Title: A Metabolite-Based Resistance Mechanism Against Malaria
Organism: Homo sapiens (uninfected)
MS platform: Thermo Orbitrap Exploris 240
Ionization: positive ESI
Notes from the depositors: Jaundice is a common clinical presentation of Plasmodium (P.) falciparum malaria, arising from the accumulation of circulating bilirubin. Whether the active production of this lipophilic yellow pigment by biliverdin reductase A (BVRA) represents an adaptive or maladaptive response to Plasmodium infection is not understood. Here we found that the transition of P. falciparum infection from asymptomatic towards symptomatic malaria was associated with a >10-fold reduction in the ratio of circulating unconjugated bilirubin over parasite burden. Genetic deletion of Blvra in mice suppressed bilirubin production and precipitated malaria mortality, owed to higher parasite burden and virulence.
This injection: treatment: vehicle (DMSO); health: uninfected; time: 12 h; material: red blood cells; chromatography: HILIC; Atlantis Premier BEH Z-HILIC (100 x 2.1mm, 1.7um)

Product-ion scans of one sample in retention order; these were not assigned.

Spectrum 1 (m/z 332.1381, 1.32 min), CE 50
91.0541 100
58.0650 39
240.2685 26

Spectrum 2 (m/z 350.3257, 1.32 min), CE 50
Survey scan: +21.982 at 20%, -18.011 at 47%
164.8587 100
96.0811 93
116.1298 89
238.0724 87
226.7925 80

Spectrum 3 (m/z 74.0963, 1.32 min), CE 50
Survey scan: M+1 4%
74.0964 100
46.0651 10

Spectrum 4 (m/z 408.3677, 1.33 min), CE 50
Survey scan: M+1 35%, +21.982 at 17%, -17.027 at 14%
50.0004 100
60.7062 89
227.6564 87
189.2868 87

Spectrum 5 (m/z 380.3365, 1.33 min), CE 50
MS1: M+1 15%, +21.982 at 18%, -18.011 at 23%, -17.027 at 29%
57.0698 100
105.9621 94
165.0597 93
334.8774 92

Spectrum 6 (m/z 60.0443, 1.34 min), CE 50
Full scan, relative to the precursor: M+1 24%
60.0443 100
43.0178 39
42.0338 1

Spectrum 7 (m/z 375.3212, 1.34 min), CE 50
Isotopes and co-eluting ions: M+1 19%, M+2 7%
53.5853 100
90.7874 91
67.0548 90
50.8926 89
63.7693 87
217.3487 85
108.8580 84
51.7958 76

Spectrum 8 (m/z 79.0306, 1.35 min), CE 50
63.9977 100
61.0106 52
42.0337 18
62.0184 12
62.9899 5
46.9947 3

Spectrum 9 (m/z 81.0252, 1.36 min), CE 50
65.9935 100
63.0063 44
42.0337 15
64.0142 8
64.9856 5
48.9907 4
61.0105 2

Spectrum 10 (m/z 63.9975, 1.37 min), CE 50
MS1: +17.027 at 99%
50.7193 100
48.0703 90
45.4526 89
56.8234 88
50.4657 87
43.3575 87
48.1969 86
61.5648 85
44.7665 84
58.0388 83
49.2695 83
49.8396 83
54.6842 83
47.2344 82
47.0449 82
52.9672 81
47.6948 79
48.8425 76
45.7801 76
40.4717 75
48.8973 73
58.9648 67
43.0063 65

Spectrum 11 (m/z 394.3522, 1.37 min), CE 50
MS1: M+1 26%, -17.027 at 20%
362.1425 100
89.0599 70
106.7782 50
79.1535 50

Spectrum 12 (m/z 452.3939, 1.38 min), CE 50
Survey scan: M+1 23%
89.0598 100
54.2580 70
63.7663 67
50.5923 62
55.6305 61
85.0286 59
76.2487 59
69.0745 59
55.6197 56

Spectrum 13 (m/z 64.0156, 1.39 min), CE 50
61.0765 100
48.4136 94

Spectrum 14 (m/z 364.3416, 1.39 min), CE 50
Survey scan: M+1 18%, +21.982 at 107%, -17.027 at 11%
345.0313 100
234.9097 100
58.8879 97
51.6563 96
131.3110 91
254.7072 90
50.3440 90

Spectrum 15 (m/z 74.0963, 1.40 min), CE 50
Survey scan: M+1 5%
74.0963 100
46.0650 11

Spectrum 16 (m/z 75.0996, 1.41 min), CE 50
75.0997 100
66.3784 8

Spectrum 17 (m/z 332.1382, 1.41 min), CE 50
91.0541 100
58.0650 38
240.2684 24

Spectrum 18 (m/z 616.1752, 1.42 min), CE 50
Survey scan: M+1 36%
616.1758 100
498.1497 84
557.1627 80
497.1418 52
483.1261 15
482.1183 8
468.1025 6
496.1346 4
481.1095 3
467.0946 3
484.1339 2
469.1107 2

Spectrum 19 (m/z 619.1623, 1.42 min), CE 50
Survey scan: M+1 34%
619.1702 100
501.1413 58
560.1674 45
500.1484 23
499.1478 17
498.1445 7
485.1268 6
88.1019 5
243.7387 4
195.9280 4
136.9665 4

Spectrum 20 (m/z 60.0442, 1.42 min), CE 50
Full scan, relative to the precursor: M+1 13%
60.0443 100
43.0178 37
42.0338 1

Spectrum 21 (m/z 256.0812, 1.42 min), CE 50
89.0598 100
133.0870 39
56.3686 36
112.5135 35
144.6320 30
53.5588 30

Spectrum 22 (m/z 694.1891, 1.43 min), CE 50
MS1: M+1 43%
616.1759 100
557.1626 72
498.1502 58
497.1409 33
483.1249 13
482.1214 3
495.1309 2
468.1054 2
496.1298 2
657.2065 2

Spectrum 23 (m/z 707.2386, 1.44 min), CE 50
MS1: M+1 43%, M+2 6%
219.1060 100
156.5345 93
159.5783 91
122.5136 91
114.3876 90
93.9221 89

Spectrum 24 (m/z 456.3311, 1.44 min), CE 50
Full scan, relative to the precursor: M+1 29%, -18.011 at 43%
85.0287 100
288.6998 34
134.6866 31
62.7176 29

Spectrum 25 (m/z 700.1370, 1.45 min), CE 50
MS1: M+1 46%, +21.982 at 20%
617.1799 100
558.1652 90
498.1508 75
429.8875 61
452.2122 59
391.2194 58
517.3414 58
300.0756 57

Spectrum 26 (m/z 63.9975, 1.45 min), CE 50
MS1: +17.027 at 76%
50.6965 100
56.7084 96

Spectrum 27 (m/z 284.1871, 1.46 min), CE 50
89.0602 100
87.1707 65
56.1751 58
184.7204 58
265.7141 55
96.0534 54
68.5544 53
54.3802 53
96.3750 52

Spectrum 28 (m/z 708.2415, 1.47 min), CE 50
495.2627 100
551.3246 85
327.0770 77
439.2004 69
383.1389 64
607.3912 41
666.4008 15
353.1116 12

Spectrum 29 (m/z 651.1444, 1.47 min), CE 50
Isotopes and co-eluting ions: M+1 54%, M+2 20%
615.1664 100
497.1419 77
557.1646 69
498.1500 63
483.1266 58
542.1377 42
541.1331 36
651.1464 34
482.1199 31
481.1131 21
556.1564 19
616.1747 18
592.1313 18
496.1360 14
468.1042 12
555.1511 10
467.0949 9
348.9465 8
295.2643 7
85.9629 7
200.1834 7

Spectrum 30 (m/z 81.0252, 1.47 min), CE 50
65.9935 100
63.0064 54
42.0338 15
64.0142 12
64.9857 4
61.0104 2
